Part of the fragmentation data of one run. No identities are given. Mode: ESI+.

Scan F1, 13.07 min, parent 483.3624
S [33-100%] at m/z 480.5479,481.5535,483.3629.
M [8-33%] at m/z 150.1223,242.2869,257.2955,270.9733,278.8931,284.3572,318.8372,381.3156,400.2381,414.8867,415.2841,441.2870,480.4841.
W [0-8%] at m/z 275.8966,480.6978.

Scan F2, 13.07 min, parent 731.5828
S [33-100%] at m/z 184.0728,589.5517,591.5725,728.4969,728.9981,729.4936.
M [8-33%] at m/z 135.0033,185.0716,308.3036,577.3939,590.5570,592.5824,592.7977,687.4392,687.4930,688.4522,730.0105,731.5898.

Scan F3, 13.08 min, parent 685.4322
S [33-100%] at m/z 685.4348.
W [0-8%] at m/z 95.0765,151.0429,184.0738,200.9502,261.1357,264.9332,291.2277,347.3553,388.8490,413.8777,415.9006,482.9956,489.8959,532.3691,532.8552,547.2233,580.4662.

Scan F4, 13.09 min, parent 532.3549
S [33-100%] at m/z 532.3564.
W [0-8%] at m/z 132.9887,158.9690,173.0829,203.1427,226.9568,280.8641,310.8352,326.8976,334.9639,370.9212,394.8887,398.2416,463.3420,464.0277,465.1989,516.9317,529.3908.

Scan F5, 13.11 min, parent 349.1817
S [33-100%] at m/z 349.1836.
W [0-8%] at m/z 135.1041,184.0712,218.8642,264.2601,282.8792,291.0853,291.9620.

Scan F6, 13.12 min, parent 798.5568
S [33-100%] at m/z 136.1118.
M [8-33%] at m/z 109.9836,132.9934,136.1355,137.1172,150.1266,184.0707,194.9999,200.9539,250.8716,252.8868,352.9007,378.9409,394.9127,396.9205,398.9214,467.2878,524.8345.

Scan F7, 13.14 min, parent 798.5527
S [33-100%] at m/z 136.1111.
M [8-33%] at m/z 137.1120,184.0730.
W [0-8%] at m/z 120.0755,125.0037,150.1285,158.9653,186.0775,200.9516,265.9484,270.9767,311.9241,390.8653,459.9002,535.3517,537.9105,660.7908,666.8312.

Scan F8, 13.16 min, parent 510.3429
S [33-100%] at m/z 508.5826.
M [8-33%] at m/z 510.3474.
W [0-8%] at m/z 201.9503,220.9626,256.2973,373.7133,440.9778,499.8400,507.9485,508.2760.

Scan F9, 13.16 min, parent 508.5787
S [33-100%] at m/z 508.5826.
W [0-8%] at m/z 132.9888,158.9615,201.9079,218.9113,226.9528,232.8940,270.3218,284.9146,285.3246,305.9772,306.8969,317.8962,365.0611,443.9082,462.1649,492.5384,506.5610.

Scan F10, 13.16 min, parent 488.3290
S [33-100%] at m/z 488.3312.
M [8-33%] at m/z 200.9588,216.9242,226.9580,284.9045,352.9105.
W [0-8%] at m/z 158.9615,218.9201,306.9039,313.1133,355.9543,372.0108,382.0466,420.8771,422.7885,446.9956,483.3065,483.5734.

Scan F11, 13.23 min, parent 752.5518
S [33-100%] at m/z 164.0073,685.4343,686.4363,752.5627.
M [8-33%] at m/z 146.9906,150.1271,172.1207,216.9153,226.9559,412.9308,413.2659,616.8671,682.0519,687.4419,749.5385,750.5380,750.6816,750.7772.

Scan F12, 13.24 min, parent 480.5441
S [33-100%] at m/z 480.5476.
M [8-33%] at m/z 135.0045,158.9614,182.8876,185.8901,190.0210,200.9587,206.8957,216.9229,218.9111,271.2517,275.9229,297.8265,381.3270,410.3344,412.1345,414.2706,469.3676.

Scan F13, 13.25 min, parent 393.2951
S [33-100%] at m/z 393.2955.
M [8-33%] at m/z 113.1302,149.0246.
W [0-8%] at m/z 150.0267,167.0289,168.0328,175.9539,184.0656,226.0652,226.9608,240.1661,270.0696,279.1588,287.0346,308.9676,332.9524,361.2074,391.0694.

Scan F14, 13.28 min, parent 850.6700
S [33-100%] at m/z 189.1380,850.6797.
M [8-33%] at m/z 149.1171,150.1271,158.9664,190.1493,226.9483,282.2734,643.7929,666.4606,686.4326,711.8093,783.2684,784.5612,795.6209.
W [0-8%] at m/z 174.9522,349.0265,577.5066.

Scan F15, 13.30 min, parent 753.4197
S [33-100%] at m/z 685.4362,686.4357.
M [8-33%] at m/z 125.1372,146.9810,150.1274,226.9505,236.9571,260.9027,262.9577,438.7779,611.5452,670.1705,674.8879,687.4466,704.4744,710.5305,750.5406,753.4194.

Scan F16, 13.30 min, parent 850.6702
S [33-100%] at m/z 189.1387,850.6734.
M [8-33%] at m/z 146.9914,149.1144,150.1223,184.0710,190.1396,226.9394,283.2909,438.9405,682.3900,685.4311,686.4349.
W [0-8%] at m/z 265.9579,670.5878,686.6462,694.1379,836.6516.

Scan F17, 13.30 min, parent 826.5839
S [33-100%] at m/z 164.1417.
M [8-33%] at m/z 165.1460,264.2706,265.2763,648.6264.
W [0-8%] at m/z 106.9676,120.0820,150.1287,158.9679,161.1108,162.1285,226.9487,621.8798,649.6246,650.6234,685.4372,811.6900,823.5497.

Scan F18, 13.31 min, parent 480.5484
S [33-100%] at m/z 480.5476.
M [8-33%] at m/z 95.0125,150.1320,216.9230,218.9141,256.3100,276.8825,283.1870,310.3127,326.9120,342.8669,366.8161,413.3315,417.0014,426.2904,450.2962,478.3657,479.0411.

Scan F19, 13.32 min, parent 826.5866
S [33-100%] at m/z 164.1424.
M [8-33%] at m/z 135.1041,161.1031,165.1457,184.0729,252.2686,264.2689,648.6306,686.4394,687.4492,688.4477,810.6749.
W [0-8%] at m/z 165.1057,226.9494,283.2671,685.4272,810.6841,824.5506.

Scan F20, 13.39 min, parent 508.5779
S [33-100%] at m/z 508.5817.
W [0-8%] at m/z 176.9774,200.9504,216.9181,239.9630,256.2528,256.3011,270.3045,270.3242,284.2903,285.3147,306.8971,376.0409,381.3352,472.2529,492.5563,502.1834,506.5413.

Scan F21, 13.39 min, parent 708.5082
S [33-100%] at m/z 439.2058,495.2658,496.2708,551.3265,663.4536,664.4518,708.5110.
M [8-33%] at m/z 150.1272,200.9498,226.9581,312.3110,437.8676,440.2048,552.3321,607.3915,608.4000,704.8130,706.1323.

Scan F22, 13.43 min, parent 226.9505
S [33-100%] at m/z 104.0546,135.1204,143.9542,158.9612,163.9408,167.1828,169.0744,183.0790,184.2009,185.1123,185.9880,187.0889,197.1151,199.0955,199.1236,209.1752.
M [8-33%] at m/z 160.8668.

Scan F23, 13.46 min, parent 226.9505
S [33-100%] at m/z 90.9747,91.9759,127.9740,140.9943,143.9603,158.9648,166.1499,171.0937,186.0125,195.0917,200.1416,202.9926,208.1661,210.1123,225.1354.

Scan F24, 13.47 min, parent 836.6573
S [33-100%] at m/z 173.0772,226.9520,836.6592.
M [8-33%] at m/z 150.1239,174.0807,184.0694,201.9505,220.0850,285.9370,362.9221,566.8862,631.5512,652.5990,685.4315,703.8361,822.7023,833.6570,834.6359.

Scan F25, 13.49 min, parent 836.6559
S [33-100%] at m/z 173.0777,226.9501,836.6551.
M [8-33%] at m/z 150.1233,158.9643,172.1104,174.0803,184.0755,206.0551,284.2969,362.9333,378.9023,430.9136,566.8881,634.7059,770.8341,777.6036,833.5349.

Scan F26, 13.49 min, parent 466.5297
S [33-100%] at m/z 466.5293.
M [8-33%] at m/z 95.0863,129.9833,144.0115,158.9616,190.9551,202.8621,214.2514,226.9551,242.2499,243.9379,265.9626,270.2761,270.9767,311.9277,313.3353,349.1904,368.2815.

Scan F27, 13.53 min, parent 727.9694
S [33-100%] at m/z 685.4356,686.4391,727.9775.
M [8-33%] at m/z 288.9128,589.5513,683.4898,687.4305,724.5648,725.5630.
W [0-8%] at m/z 135.0024,136.1100,150.1247,226.9564,310.9302,318.8694,320.8627,333.2762,592.6179.

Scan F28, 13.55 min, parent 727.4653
S [33-100%] at m/z 685.4351,686.4413,727.4745.
M [8-33%] at m/z 150.1277,158.9616,164.0061,184.0741,241.9714,265.9649,369.8724,585.5082,587.5381,588.5268,589.5420,687.4361,724.5622,725.0991,725.5744.

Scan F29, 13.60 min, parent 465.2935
S [33-100%] at m/z 465.2980.
M [8-33%] at m/z 131.1271,149.0902,172.1130,172.1600,184.8876,242.2502,243.2514,270.3153,270.9767,271.2749,314.3401,317.1799,326.9122,358.7044,409.3799,443.3089,463.4109.

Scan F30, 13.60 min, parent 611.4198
S [33-100%] at m/z 611.4236.
M [8-33%] at m/z 133.9822,158.9629,186.1237,200.9500,226.9469,227.9606,270.9046,311.3339,336.9318,404.9263,411.2989,493.5461,499.8267,527.3646,572.9629.
W [0-8%] at m/z 280.9077,575.4619.

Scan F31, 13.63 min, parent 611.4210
S [33-100%] at m/z 611.4210.
M [8-33%] at m/z 134.9999,200.9487,227.9544,270.9843,404.9156.
W [0-8%] at m/z 106.9470,129.9877,226.9498,270.2889,284.9144,301.9174,420.8956,471.8718,474.9352,475.9264,475.9835,522.5942.

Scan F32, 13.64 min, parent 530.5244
S [33-100%] at m/z 530.5268.
M [8-33%] at m/z 129.9810,135.0049,158.9678,200.9644,202.9924,226.9532,244.8462,258.9134,270.9765,381.1484,489.4732,490.2661,494.2004,527.4191,528.3898,528.4600,528.5418.

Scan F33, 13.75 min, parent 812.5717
S [33-100%] at m/z 150.1275.
M [8-33%] at m/z 135.1034,151.1291,184.0721,226.9500,492.5438.
W [0-8%] at m/z 134.0970,172.1129,201.9558,242.9750,338.9496,606.0452,609.7893,616.6002,660.7902,775.5595,810.5853,810.6349.

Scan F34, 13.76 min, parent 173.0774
S [33-100%] at m/z 173.0789.
M [8-33%] at m/z 145.0715,158.0945.
W [0-8%] at m/z 103.0500,135.1111,144.0617,144.0903,148.1149,158.9741,159.0895.

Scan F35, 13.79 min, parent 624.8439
S [33-100%] at m/z 622.0261,623.0276.
M [8-33%] at m/z 158.9678,226.9518,268.9262,289.9983,311.2951,333.9449,340.3563,371.9628,393.9620,415.9709,419.9816,420.8841,422.8866,477.9834,539.9995,622.6405.

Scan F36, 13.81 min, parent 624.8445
S [33-100%] at m/z 622.0297,623.0250.
M [8-33%] at m/z 133.0944,150.1273,151.1305,216.9193,226.9498,350.9628,354.8906,362.9233,408.4541,420.8823,475.9865,492.8299,540.0078,551.3703,558.0195,559.4941.

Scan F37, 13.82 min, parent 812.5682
S [33-100%] at m/z 150.1280.
M [8-33%] at m/z 135.0023,135.1029,150.0564,151.1279,184.0726,200.9559,226.9576,270.9731,312.9512,336.9339,362.9308,430.9119,543.8348,559.4377,619.4157,792.7104,807.8837.

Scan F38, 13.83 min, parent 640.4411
S [33-100%] at m/z 640.4432.
M [8-33%] at m/z 132.9865,135.0018,136.1084,158.9579,200.9522,226.9519,284.2800,320.8519,447.9049,524.4388,586.3890,599.5223,621.4036,636.8836,637.5667,638.6349,638.6735.

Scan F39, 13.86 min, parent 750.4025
S [33-100%] at m/z 709.3802,710.3827,711.3773.
M [8-33%] at m/z 712.3727,746.8519.
W [0-8%] at m/z 150.1297,226.9520,242.9627,430.9051,474.9812,522.2169,693.3500,707.9545,708.9929,709.4651,748.8403.

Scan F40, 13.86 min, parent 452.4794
S [33-100%] at m/z 452.4796.
M [8-33%] at m/z 256.2686,317.9281,389.9724,415.1989,450.3342,450.9595.
W [0-8%] at m/z 130.1535,215.2517,216.9266,217.1157,228.2330,229.2303,270.2759,404.2856,411.0041,435.2249,450.0977.

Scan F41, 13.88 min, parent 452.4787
S [33-100%] at m/z 452.4810.
M [8-33%] at m/z 132.9865,150.1344,158.9640,216.9222,228.2292,256.2635.
W [0-8%] at m/z 100.0755,229.2334,247.0279,257.2731,260.9445,299.3053,312.3283,315.0107,324.3263,413.2627,414.2626.

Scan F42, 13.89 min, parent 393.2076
S [33-100%] at m/z 393.2088.
M [8-33%] at m/z 132.9865,158.9651,216.9222,226.9521,240.8608,242.8479,264.2632,265.9558,349.1828,391.2777.
W [0-8%] at m/z 158.9729,174.0899,240.9628,257.9280,325.0292,350.0163,391.2075.

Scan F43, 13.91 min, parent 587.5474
S [33-100%] at m/z 587.5520.
M [8-33%] at m/z 120.9822,158.9690,187.9390,244.9740,254.2875,256.2909,282.2936,312.9970,315.2298,336.9358,358.7119,518.0230,546.9954,584.5284,585.4724,585.5247,585.6446.

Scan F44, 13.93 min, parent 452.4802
S [33-100%] at m/z 452.4821.
M [8-33%] at m/z 228.2351.
W [0-8%] at m/z 100.1134,102.0886,181.9416,200.1977,229.2346,251.1208,256.2648,257.2765,258.2671,284.2921,296.3072,312.3321,326.3368,371.1670,382.8524,414.2589.

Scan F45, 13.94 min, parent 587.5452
S [33-100%] at m/z 585.4709,587.5444.
M [8-33%] at m/z 132.9980,200.9593,553.2930,585.5146.
W [0-8%] at m/z 135.0058,136.1100,158.0220,216.9178,282.3038,284.8207,314.0403,379.9917,437.2329,526.3140,528.4119,585.5603.

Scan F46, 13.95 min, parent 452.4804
S [33-100%] at m/z 452.4826.
M [8-33%] at m/z 228.2315.
W [0-8%] at m/z 107.0851,129.9834,184.8904,216.9195,244.2738,256.2618,257.2625,284.2952,298.3320,344.0218,374.8379,393.2102,413.2793,435.2254,437.8159,450.1954.

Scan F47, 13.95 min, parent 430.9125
S [33-100%] at m/z 226.9500.
M [8-33%] at m/z 90.9823,129.9857,158.9622,166.9796,226.8623,226.9993,294.9488,310.3306,362.9199,390.2047,397.1745,429.3062.
W [0-8%] at m/z 227.8556,264.8526,296.9929,363.9291,387.3284.

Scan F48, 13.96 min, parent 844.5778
S [33-100%] at m/z 844.5879.
M [8-33%] at m/z 200.9496,226.9483,842.0553.
W [0-8%] at m/z 132.9866,151.1361,216.9264,217.1072,311.0146,339.3093,362.9312,369.1989,436.9418,558.8547,630.8263,710.8921,794.1856,840.3755.

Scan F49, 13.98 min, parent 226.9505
S [33-100%] at m/z 100.1136,111.0781,127.9741,142.1643,143.9568,153.1147,158.9628,167.0723,167.1444,167.1804,170.0879,183.0684,184.2028,185.2068,208.1806,210.1177,212.1449,225.1367.

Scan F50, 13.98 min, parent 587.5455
S [33-100%] at m/z 587.5482.
W [0-8%] at m/z 132.9844,135.0072,136.1136,137.1221,192.9213,200.9479,217.1044,281.2952,353.9151,448.9481,516.9374,519.2704,540.4484,546.4846,585.2050,585.4667,585.5591.

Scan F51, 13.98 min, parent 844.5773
S [33-100%] at m/z 226.9552,844.5833.
M [8-33%] at m/z 139.1337,150.1262,151.1338,158.9691,216.9247,218.9234,265.2644,336.9163,395.0043,558.8928,706.7967,710.9298,712.5280,795.7126,800.9254,841.7410.

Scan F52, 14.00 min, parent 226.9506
S [33-100%] at m/z 90.9778,107.0811,121.0964,128.9668,145.0910,158.9630,167.1059,181.0866,184.2046,185.2101,197.1042.
M [8-33%] at m/z 183.0874,185.1018,211.1259.

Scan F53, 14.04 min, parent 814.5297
S [33-100%] at m/z 150.1276,678.9013,814.5308.
M [8-33%] at m/z 135.1046,150.1541,151.1311,198.9579,200.9520,226.9445,265.9679,270.9787,278.0763,336.9524,425.4077,556.4716,618.5001,812.6575,812.8340.

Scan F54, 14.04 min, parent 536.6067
S [33-100%] at m/z 536.6110.
M [8-33%] at m/z 175.9542,184.0740,190.1666,226.9521,242.2839,256.2560,270.3131,282.2770,282.3071,283.3279,336.9195,401.9642,454.9923,492.5533,533.5536,534.5100,534.5651.

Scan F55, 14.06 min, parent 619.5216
S [33-100%] at m/z 173.0791,216.9165,274.2266,329.9626,353.9446,393.9857,416.9895,475.9836,477.9938,540.0136,617.5634,619.5309.
M [8-33%] at m/z 165.0204,336.9487,415.9787,423.9435,537.9937,541.0232.

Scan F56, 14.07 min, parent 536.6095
S [33-100%] at m/z 536.6135.
M [8-33%] at m/z 216.9225,265.9604,268.2978,270.9835,282.2801,282.3207,284.3026,284.3297,294.9395,404.9187,492.5508,494.5282,520.5475,533.4429,533.5486.
W [0-8%] at m/z 127.1446,135.1135.

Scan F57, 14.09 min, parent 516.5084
S [33-100%] at m/z 516.5095.
M [8-33%] at m/z 132.9878,135.0026,204.0718,207.9538,226.9549,270.3059,270.9771,323.9543,359.9235,362.9370,381.1298,426.7352,450.3562,474.4618,513.3418,514.5414,514.9754.

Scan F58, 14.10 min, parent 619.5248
S [33-100%] at m/z 90.9767,150.1226,173.0809,214.0188,241.9343,269.9391,273.1634,290.9265,311.2922,352.0231,393.9884,477.9993,540.0105,616.5759,617.4855,617.5520,617.5886,619.5283.

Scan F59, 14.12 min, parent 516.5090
S [33-100%] at m/z 516.5127.
M [8-33%] at m/z 158.9668,205.0795,221.9729,226.9539,236.1617,242.8452,243.9475,256.9290,258.1523,264.9306,267.2811,270.9705,288.1762,313.0293,320.8524,450.2464,475.4030.

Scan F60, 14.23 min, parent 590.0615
S [33-100%] at m/z 587.5474,588.5493,590.0606.
M [8-33%] at m/z 239.9417,251.1557,281.2943,281.9130,309.3253,314.8629,320.8683,329.2558,420.8818,454.9206,497.6051,520.8043,568.8502,588.3144,588.4254.

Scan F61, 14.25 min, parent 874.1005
S [33-100%] at m/z 226.9525,874.1076.
M [8-33%] at m/z 135.0049,150.1264,173.0757,180.9018,265.9608,270.9760,401.9465,566.8987,567.8922,690.8820,734.8122,849.8828,865.6732,870.7172,871.6152,871.7266.

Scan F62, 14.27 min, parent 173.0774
S [33-100%] at m/z 173.0786.
M [8-33%] at m/z 135.1094,159.0856.
W [0-8%] at m/z 131.0184,134.0930,144.0834,150.9749,160.0956,160.1208,171.1382.

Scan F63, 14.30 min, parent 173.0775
S [33-100%] at m/z 173.0789.
M [8-33%] at m/z 158.0948.
W [0-8%] at m/z 135.0997,145.0789,147.0899,148.1079,150.9745,159.0974,160.1024,171.0939.

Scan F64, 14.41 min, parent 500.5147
S [33-100%] at m/z 158.9645,226.9516,362.9264,497.5763,500.5157.
M [8-33%] at m/z 160.1027,217.1010,227.9517,270.9765,294.9326,320.8661,363.8869,430.9110,464.7527,496.3575,496.8453,498.3148,498.5103.

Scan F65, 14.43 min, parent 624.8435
S [33-100%] at m/z 622.0319.
M [8-33%] at m/z 158.9608,165.9473,216.9176,226.9495,329.9564,338.3493,352.8955,354.8876,413.9834,456.9940,458.9916,477.3441,540.0112,621.5280,622.4990,622.6190,623.0274.

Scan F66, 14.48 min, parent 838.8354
S [33-100%] at m/z 150.1257,226.9518,566.8895.
M [8-33%] at m/z 136.1076,151.1299,158.9628,280.9644,294.9337,362.9282,380.9465,398.0235,430.9117,469.9287,498.9038,702.8588,720.8866,753.7036,775.5569.

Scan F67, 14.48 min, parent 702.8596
S [33-100%] at m/z 158.9645,226.9501,430.9115.
M [8-33%] at m/z 136.1149,150.1251,184.0737,227.9558,289.9199,295.9471,319.8648,362.9270,363.1391,420.8867,431.9150,498.9009,566.8856,700.4228,700.6484.

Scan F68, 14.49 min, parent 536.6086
S [33-100%] at m/z 536.6134.
M [8-33%] at m/z 90.9764,129.9877,150.1270,204.1792,240.2679,265.9606,285.3075,294.9361,325.0146,325.2837,329.2477,482.5362,492.5347,497.4573,534.5178,534.5920,534.6224.

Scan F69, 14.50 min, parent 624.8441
S [33-100%] at m/z 226.9521,622.0315.
M [8-33%] at m/z 128.9912,158.9598,200.9525,216.9199,282.9558,289.9621,292.0010,351.9562,352.9001,362.9213,430.9126,456.0004,477.9887,540.0216,558.0267,623.0303.

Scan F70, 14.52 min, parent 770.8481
S [33-100%] at m/z 136.1095,150.1254,226.9505,362.9253,430.9134,498.8973.
M [8-33%] at m/z 151.1259,158.9651,227.9519,270.9795,328.1904,336.9371,367.3152,373.1897,537.9189,566.8862,619.3060,702.8654.

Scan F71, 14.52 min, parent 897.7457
S [33-100%] at m/z 216.9240,226.9507,897.7500.
M [8-33%] at m/z 150.1243,227.9392,319.2206,321.2389,332.9270,336.9225,352.8917,353.9193,566.8957,613.4718,615.4863,692.8224,760.8109,894.7401,895.7359.

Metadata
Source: Streptococcus mitis
Acquired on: maXis
Preparation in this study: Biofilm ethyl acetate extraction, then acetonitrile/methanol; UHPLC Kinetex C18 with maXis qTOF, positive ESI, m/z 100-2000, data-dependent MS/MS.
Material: biofilm extract
Data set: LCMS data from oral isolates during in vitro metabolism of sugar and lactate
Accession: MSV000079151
